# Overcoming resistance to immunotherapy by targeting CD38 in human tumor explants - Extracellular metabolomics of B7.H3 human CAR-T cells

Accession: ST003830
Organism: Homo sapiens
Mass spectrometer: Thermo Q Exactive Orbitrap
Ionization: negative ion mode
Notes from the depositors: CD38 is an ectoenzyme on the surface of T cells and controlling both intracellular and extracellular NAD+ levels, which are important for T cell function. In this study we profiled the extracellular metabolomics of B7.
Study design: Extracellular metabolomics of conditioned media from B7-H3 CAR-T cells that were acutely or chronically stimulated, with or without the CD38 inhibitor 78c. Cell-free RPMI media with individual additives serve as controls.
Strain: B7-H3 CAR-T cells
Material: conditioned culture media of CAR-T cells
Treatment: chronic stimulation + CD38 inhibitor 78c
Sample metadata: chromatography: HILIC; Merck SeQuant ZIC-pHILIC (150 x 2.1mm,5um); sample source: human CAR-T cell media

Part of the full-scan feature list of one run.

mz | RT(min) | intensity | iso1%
94.980 | 0.09 | 1.6e7 | -
194.905 | 0.61 | 5.5e6 | -
94.980 | 0.71 | 1.6e7 | -
94.980 | 1.53 | 1.6e7 | -
273.126 | 1.67 | 2.0e7 | 29
339.199 | 1.67 | 7.0e6 | 21
283.263 | 1.69 | 1.1e8 | 19
325.183 | 1.69 | 4.3e7 | 19
255.232 | 1.71 | 1.9e8 | 18
311.168 | 1.71 | 9.3e7 | 18
281.248 | 1.71 | 4.2e6 | 21
107.036 | 1.71 | 3.3e6 | -
172.957 | 1.71 | 3.1e6 | -
298.942 | 1.73 | 3.9e7 | 4
265.147 | 1.73 | 4.4e6 | 14
297.152 | 1.74 | 7.2e7 | 18
239.059 | 1.80 | 2.8e6 | -
199.170 | 1.84 | 2.9e6 | 14
215.038 | 1.88 | 4.9e6 | 11
171.139 | 1.92 | 1.3e7 | 12
367.064 | 1.92 | 6.7e6 | 22
157.123 | 1.96 | 2.9e7 | 10
165.040 | 1.96 | 9.6e6 | -
281.059 | 1.96 | 3.8e6 | -
201.022 | 1.97 | 1.5e7 | 8
498.288 | 1.97 | 7.1e6 | 33
417.073 | 1.97 | 5.9e6 | 28
74.007 | 1.99 | 1.0e7 | -
248.989 | 1.99 | 1.0e7 | 13
171.059 | 1.99 | 9.7e6 | 14
192.048 | 2.01 | 1.4e9 | 10
333.091 | 2.01 | 1.2e9 | 18
289.101 | 2.01 | 3.2e8 | 16
667.190 | 2.01 | 1.5e8 | 38
117.034 | 2.01 | 1.7e7 | 10
230.996 | 2.01 | 1.5e7 | 8
689.173 | 2.01 | 1.0e7 | 34
158.061 | 2.01 | 7.6e6 | 16
193.048 | 2.01 | 7.5e6 | -
74.135 | 2.01 | 4.6e6 | -
74.133 | 2.01 | 3.6e6 | -
433.016 | 2.01 | 3.6e6 | 32
355.073 | 2.03 | 5.4e6 | 19
143.107 | 2.05 | 1.9e7 | 9
114.038 | 2.05 | 2.7e6 | -
641.211 | 2.07 | 9.1e6 | 36
307.111 | 2.09 | 5.5e7 | 15
229.134 | 2.09 | 4.4e6 | 13
351.033 | 2.09 | 4.0e6 | 22
277.017 | 2.09 | 2.9e6 | -
448.306 | 2.11 | 4.7e6 | 32
217.017 | 2.11 | 3.2e6 | -
94.980 | 2.13 | 1.9e7 | -
187.006 | 2.15 | 9.8e7 | 7
129.092 | 2.15 | 3.4e7 | 7
425.138 | 2.15 | 5.4e6 | 21
255.113 | 2.18 | 4.3e6 | 15
153.022 | 2.20 | 5.3e7 | 4
350.117 | 2.20 | 3.3e7 | 17
115.076 | 2.20 | 1.9e7 | 5
526.164 | 2.20 | 1.9e7 | 32
165.066 | 2.20 | 9.6e6 | 9
272.139 | 2.20 | 6.4e6 | 14
214.108 | 2.20 | 5.6e6 | 11
289.118 | 2.20 | 5.6e6 | 16
262.578 | 2.20 | 4.8e6 | 32
680.197 | 2.20 | 3.8e6 | 34
372.156 | 2.20 | 3.3e6 | 19
452.095 | 2.22 | 5.6e6 | 24
121.040 | 2.24 | 3.2e6 | -
135.056 | 2.32 | 8.8e7 | 8
129.055 | 2.32 | 5.7e7 | 7
151.051 | 2.32 | 5.5e6 | -
182.045 | 2.32 | 5.3e6 | 10
237.051 | 2.34 | 8.9e6 | 12
475.110 | 2.38 | 3.2e6 | 24
94.980 | 2.42 | 1.6e7 | -
203.001 | 2.43 | 1.8e7 | 7
172.991 | 2.49 | 1.4e7 | 7
121.040 | 2.49 | 4.1e6 | -
149.035 | 2.49 | 2.8e6 | -
91.022 | 2.57 | 6.5e6 | -
193.069 | 2.70 | 3.6e6 | 3
371.059 | 2.74 | 2.0e7 | 21
192.066 | 2.76 | 3.4e7 | -
155.035 | 2.82 | 2.8e6 | 8
513.153 | 2.84 | 4.1e6 | -
115.040 | 2.88 | 5.2e6 | 6
128.035 | 2.90 | 3.0e6 | 6
188.986 | 2.92 | 1.8e7 | 6
100.040 | 2.96 | 3.8e6 | 5
101.060 | 2.98 | 5.3e6 | 6
126.001 | 2.99 | 8.4e6 | 6
169.991 | 2.99 | 3.9e6 | -
178.050 | 3.01 | 5.3e7 | 10
121.040 | 3.03 | 9.6e6 | 7
227.019 | 3.03 | 2.9e6 | 9
121.029 | 3.11 | 3.5e7 | 8
353.048 | 3.21 | 2.6e8 | 21
176.020 | 3.21 | 6.4e6 | 24
94.980 | 3.23 | 1.9e7 | -
375.030 | 3.23 | 4.0e6 | 20
259.045 | 3.26 | 6.6e6 | 11
111.008 | 3.28 | 1.0e7 | 5
117.055 | 3.30 | 2.8e6 | 7
94.980 | 3.46 | 1.9e7 | -
267.090 | 3.46 | 4.0e6 | 11
183.066 | 3.54 | 4.0e6 | 9
125.072 | 3.61 | 2.8e6 | 6
168.066 | 3.75 | 1.8e7 | 8
229.035 | 3.75 | 5.1e6 | -
154.014 | 3.75 | 3.6e6 | 8
150.056 | 3.75 | 3.4e6 | 8
129.019 | 3.81 | 1.5e7 | 6
94.980 | 3.90 | 2.1e7 | -
111.020 | 3.92 | 8.2e6 | 5
204.066 | 4.00 | 3.4e6 | 13
289.101 | 4.02 | 6.2e6 | 16
153.067 | 4.10 | 2.1e7 | 8
511.130 | 4.10 | 5.6e6 | -
170.045 | 4.10 | 2.8e6 | 8
135.056 | 4.13 | 5.2e6 | -
103.040 | 4.13 | 2.8e6 | -
123.056 | 4.15 | 2.7e7 | 6
121.040 | 4.15 | 5.5e6 | 7
255.061 | 4.17 | 9.6e6 | 11
94.980 | 4.19 | 2.0e7 | -
94.980 | 4.27 | 2.1e7 | -
178.050 | 4.31 | 1.2e7 | -
103.040 | 4.31 | 3.8e6 | -
394.964 | 4.33 | 3.5e6 | -
87.008 | 4.35 | 1.8e7 | 3
607.170 | 4.35 | 4.6e6 | 33
87.008 | 4.44 | 1.8e7 | -
228.126 | 4.50 | 6.7e7 | 7
112.051 | 4.52 | 2.9e7 | -
112.051 | 4.61 | 4.4e7 | 4
218.103 | 4.61 | 2.4e7 | -
196.072 | 4.61 | 7.1e6 | 10
172.957 | 4.61 | 6.0e6 | -
232.924 | 4.61 | 4.9e6 | -
117.034 | 4.61 | 4.4e6 | -
106.041 | 4.61 | 4.4e6 | -
107.036 | 4.61 | 3.9e6 | -
243.080 | 4.61 | 3.9e6 | 15
373.083 | 4.61 | 3.6e6 | 21
94.980 | 4.63 | 2.1e7 | -
326.124 | 4.63 | 4.1e6 | -
287.040 | 4.65 | 6.2e6 | -
175.024 | 4.71 | 8.7e6 | -
129.019 | 4.71 | 6.9e6 | 6
110.975 | 4.71 | 3.0e6 | -
73.029 | 4.77 | 3.7e6 | -
639.150 | 4.79 | 8.5e6 | 32
230.137 | 4.79 | 3.9e6 | 8
307.111 | 4.86 | 1.8e8 | 17
229.134 | 4.86 | 2.6e7 | -
111.020 | 4.86 | 5.9e6 | 5
129.019 | 4.86 | 3.5e6 | -
164.071 | 4.88 | 2.3e8 | 10
174.098 | 4.88 | 1.8e7 | -
147.045 | 4.88 | 7.1e6 | 10
194.045 | 4.88 | 3.9e6 | -
273.124 | 4.88 | 3.9e6 | 20
703.213 | 4.90 | 8.4e6 | 43
243.061 | 4.92 | 5.2e6 | 11
166.017 | 4.94 | 2.2e7 | 4
351.101 | 4.94 | 6.8e6 | -
111.020 | 4.94 | 6.2e6 | 5
144.066 | 4.94 | 2.9e6 | 9
190.017 | 4.98 | 4.5e6 | -
181.050 | 5.03 | 5.1e6 | 10
91.040 | 5.05 | 6.9e6 | -
130.087 | 5.09 | 8.6e6 | -
89.024 | 5.11 | 1.4e7 | -
144.066 | 5.11 | 2.7e6 | -
91.040 | 5.15 | 1.6e8 | -
292.139 | 5.17 | 1.0e7 | 14
144.066 | 5.17 | 2.8e6 | -
71.014 | 5.21 | 1.8e7 | -
202.108 | 5.21 | 3.6e6 | 12
91.040 | 5.23 | 2.6e8 | 0
89.024 | 5.23 | 6.7e7 | -
132.996 | 5.25 | 8.9e6 | -
183.087 | 5.25 | 6.8e6 | 7
151.006 | 5.25 | 3.0e6 | -
71.014 | 5.26 | 2.0e7 | 3
135.031 | 5.26 | 2.0e7 | 6
92.043 | 5.26 | 8.9e6 | -
191.073 | 5.26 | 3.7e6 | 7
91.040 | 5.28 | 2.6e8 | 0
117.036 | 5.32 | 1.1e7 | -
137.104 | 5.34 | 3.1e6 | -
89.024 | 5.36 | 1.3e8 | -
200.056 | 5.36 | 3.5e6 | -
259.045 | 5.36 | 3.4e6 | 14
359.061 | 5.38 | 3.4e6 | -
171.077 | 5.38 | 2.8e6 | 9
147.029 | 5.44 | 2.4e7 | 5
90.027 | 5.44 | 5.3e6 | -
189.057 | 5.46 | 4.3e7 | 6
188.061 | 5.46 | 9.9e6 | 8
303.052 | 5.46 | 8.4e6 | 10
129.019 | 5.46 | 3.3e6 | 8
130.082 | 5.48 | 3.9e6 | -
251.003 | 5.48 | 3.6e6 | -
244.050 | 5.49 | 5.5e6 | 11
245.047 | 5.51 | 2.5e7 | 9
130.087 | 5.53 | 6.0e8 | 7
137.104 | 5.53 | 1.3e7 | -
130.083 | 5.57 | 3.3e6 | -
192.048 | 5.63 | 3.2e6 | -
89.024 | 5.67 | 3.2e8 | 0
131.090 | 5.67 | 2.0e7 | -
94.980 | 5.69 | 1.7e7 | -
89.024 | 5.70 | 3.3e8 | -
91.040 | 5.82 | 8.3e6 | -
137.104 | 5.86 | 9.5e6 | -
90.027 | 5.90 | 1.2e7 | -
307.111 | 5.92 | 1.5e7 | 16
128.035 | 5.92 | 5.4e6 | -
115.020 | 5.92 | 4.9e6 | -
333.091 | 5.92 | 3.5e6 | -
245.046 | 5.92 | 3.3e6 | -
192.048 | 5.92 | 3.0e6 | -
353.048 | 5.92 | 2.8e6 | -
90.027 | 5.93 | 1.3e7 | -
130.082 | 5.95 | 3.4e6 | -
305.051 | 5.97 | 1.4e7 | 15
270.975 | 5.97 | 6.5e6 | -
187.048 | 5.97 | 3.6e6 | -
247.062 | 5.97 | 3.2e6 | 10
130.091 | 5.97 | 3.0e6 | -
89.024 | 5.99 | 3.6e8 | 4
131.090 | 5.99 | 3.2e7 | 3
137.104 | 5.99 | 1.1e7 | -
130.092 | 5.99 | 3.9e6 | -
263.093 | 6.03 | 6.6e6 | 12
221.012 | 6.03 | 6.0e6 | -
288.985 | 6.03 | 3.6e6 | -
131.090 | 6.05 | 2.6e7 | 7
89.024 | 6.07 | 3.5e8 | -
165.076 | 6.07 | 3.0e6 | -
115.020 | 6.11 | 5.2e6 | -
89.024 | 6.18 | 3.7e8 | -
128.035 | 6.18 | 7.2e7 | -
186.045 | 6.20 | 1.2e8 | -
187.041 | 6.22 | 4.7e8 | 6
203.082 | 6.30 | 4.0e7 | 12
91.028 | 6.30 | 2.8e6 | -
115.020 | 6.32 | 5.5e6 | -
302.051 | 6.32 | 3.3e6 | 13
142.998 | 6.32 | 3.2e6 | -
148.043 | 6.34 | 3.1e7 | 6
90.027 | 6.34 | 1.2e7 | -
320.062 | 6.34 | 5.4e6 | 15
187.050 | 6.34 | 3.4e6 | -
89.027 | 6.34 | 3.2e6 | -
154.057 | 6.39 | 2.8e6 | -
129.038 | 6.45 | 7.1e6 | -
219.068 | 6.47 | 1.9e7 | 8
218.071 | 6.47 | 4.7e6 | 7
242.078 | 6.53 | 4.2e6 | 12
90.028 | 6.55 | 8.4e6 | -
307.112 | 6.57 | 7.1e6 | -
115.020 | 6.57 | 5.8e6 | -
333.091 | 6.57 | 5.5e6 | -
181.071 | 6.57 | 3.2e6 | 8
150.017 | 6.57 | 3.0e6 | -
109.040 | 6.57 | 2.8e6 | -
89.024 | 6.78 | 9.5e7 | -
243.061 | 6.84 | 3.8e6 | 11
187.041 | 6.91 | 4.5e7 | 7
186.045 | 6.91 | 1.1e7 | -
307.112 | 6.91 | 5.7e6 | -
146.966 | 6.93 | 5.0e6 | -
89.024 | 6.99 | 4.5e7 | -
213.012 | 7.07 | 4.4e6 | 5
320.061 | 7.09 | 2.8e6 | 13
257.077 | 7.11 | 2.4e7 | 11
323.061 | 7.11 | 3.4e6 | 14
128.035 | 7.13 | 1.7e9 | 6
173.009 | 7.13 | 1.4e8 | 7
111.008 | 7.13 | 1.3e7 | 7
239.059 | 7.13 | 1.1e7 | 9
129.019 | 7.13 | 7.4e6 | 6
129.032 | 7.13 | 5.9e6 | 11
144.030 | 7.13 | 4.8e6 | -
146.045 | 7.13 | 3.1e6 | -
206.066 | 7.13 | 2.8e6 | -
189.040 | 7.14 | 3.4e7 | 10
187.041 | 7.14 | 1.9e7 | -
279.059 | 7.14 | 1.9e7 | 14
147.029 | 7.14 | 1.7e7 | 5
124.991 | 7.14 | 1.6e7 | -
150.017 | 7.14 | 9.3e6 | 8
101.024 | 7.14 | 6.0e6 | -
119.035 | 7.14 | 5.2e6 | -
87.008 | 7.14 | 4.2e6 | -
176.002 | 7.14 | 3.4e6 | -
187.024 | 7.14 | 3.3e6 | -
231.050 | 7.14 | 2.9e6 | 11
291.035 | 7.14 | 2.8e6 | 9
122.085 | 7.16 | 5.1e6 | -
124.988 | 7.16 | 3.7e6 | -
136.040 | 7.18 | 4.2e6 | 10
172.025 | 7.18 | 3.0e6 | -
116.071 | 7.22 | 2.1e8 | 6
122.085 | 7.22 | 8.1e6 | -
75.008 | 7.22 | 5.7e6 | -
175.024 | 7.22 | 4.1e6 | 6
215.067 | 7.24 | 1.2e7 | 8
276.108 | 7.26 | 4.3e6 | 14
151.026 | 7.30 | 6.0e7 | 5
126.905 | 7.32 | 3.2e6 | -
233.030 | 7.34 | 1.6e7 | 8
150.017 | 7.35 | 1.0e7 | -
187.041 | 7.35 | 8.3e6 | -
115.003 | 7.35 | 6.8e6 | 5
172.957 | 7.35 | 5.1e6 | -
279.059 | 7.35 | 3.9e6 | -
86.025 | 7.35 | 3.9e6 | 3
89.024 | 7.37 | 3.4e7 | -
126.905 | 7.37 | 5.0e6 | -
114.056 | 7.39 | 1.5e8 | 0
115.059 | 7.39 | 8.6e6 | 8
120.069 | 7.39 | 6.6e6 | -
191.019 | 7.41 | 1.9e7 | 6
129.019 | 7.41 | 1.3e7 | 6
294.993 | 7.43 | 5.8e6 | 5
372.970 | 7.45 | 3.9e6 | 13
89.024 | 7.49 | 3.3e7 | -
255.061 | 7.51 | 3.5e6 | 12
245.077 | 7.53 | 2.9e6 | 10
305.051 | 7.55 | 1.0e7 | 14
151.061 | 7.57 | 5.8e6 | 6
215.019 | 7.57 | 3.2e6 | -
383.122 | 7.59 | 5.1e6 | 18
421.115 | 7.59 | 4.4e6 | 19
180.066 | 7.60 | 1.5e8 | 10
261.061 | 7.60 | 4.3e7 | 12
171.029 | 7.60 | 7.7e6 | 9
286.053 | 7.60 | 7.7e6 | 28
365.035 | 7.60 | 4.2e6 | 12
202.048 | 7.60 | 3.9e6 | 12
573.115 | 7.62 | 2.0e7 | 27
190.093 | 7.62 | 1.1e7 | -
342.119 | 7.62 | 4.9e6 | 19
443.012 | 7.62 | 3.7e6 | 17
217.035 | 7.62 | 3.5e6 | 8
89.024 | 7.64 | 3.1e7 | -
265.073 | 7.64 | 4.9e6 | 9
105.019 | 7.68 | 1.2e7 | 4
375.073 | 7.68 | 4.7e6 | 13
219.031 | 7.70 | 5.0e6 | 6
214.035 | 7.72 | 4.2e6 | -
361.006 | 7.87 | 3.0e6 | 14
449.110 | 7.91 | 5.4e6 | -
293.068 | 7.93 | 4.2e7 | 10
292.071 | 7.93 | 1.0e7 | -
130.087 | 7.93 | 5.9e6 | -
469.099 | 7.95 | 7.6e6 | 19
113.024 | 7.95 | 6.9e6 | 7
370.098 | 8.01 | 2.0e7 | 14
555.154 | 8.01 | 9.5e6 | 21
367.105 | 8.03 | 2.7e8 | 13
366.108 | 8.03 | 6.6e7 | -
190.035 | 8.03 | 4.7e7 | 8
89.024 | 8.03 | 3.3e7 | -
130.014 | 8.03 | 2.9e7 | 5
378.084 | 8.03 | 8.0e6 | 16
179.056 | 8.03 | 7.0e6 | -
379.068 | 8.03 | 6.6e6 | 14
554.158 | 8.03 | 5.0e6 | -
173.093 | 8.03 | 3.9e6 | 7
143.035 | 8.03 | 3.0e6 | -
94.980 | 8.05 | 2.0e7 | -
113.024 | 8.05 | 8.4e6 | -
161.045 | 8.05 | 6.6e6 | 7
493.099 | 8.05 | 6.2e6 | 21
101.024 | 8.05 | 6.0e6 | 5
71.014 | 8.05 | 4.9e6 | 4
403.060 | 8.06 | 2.9e6 | -
127.003 | 8.08 | 7.9e7 | 5
283.029 | 8.08 | 7.4e6 | -
170.993 | 8.10 | 5.7e7 | 6
89.024 | 8.10 | 3.3e7 | -
323.078 | 8.10 | 3.2e7 | 11
322.082 | 8.10 | 8.0e6 | -
327.046 | 8.12 | 3.8e6 | 15
361.057 | 8.16 | 2.8e6 | 13
130.087 | 8.18 | 5.3e6 | -
351.073 | 8.20 | 4.1e7 | 12
350.077 | 8.20 | 1.0e7 | -
309.021 | 8.22 | 7.9e6 | 10
331.047 | 8.22 | 2.8e6 | 14
362.053 | 8.26 | 2.8e6 | 12
369.120 | 8.28 | 2.8e6 | 13
290.087 | 8.30 | 2.6e7 | 12
164.038 | 8.30 | 7.2e6 | -
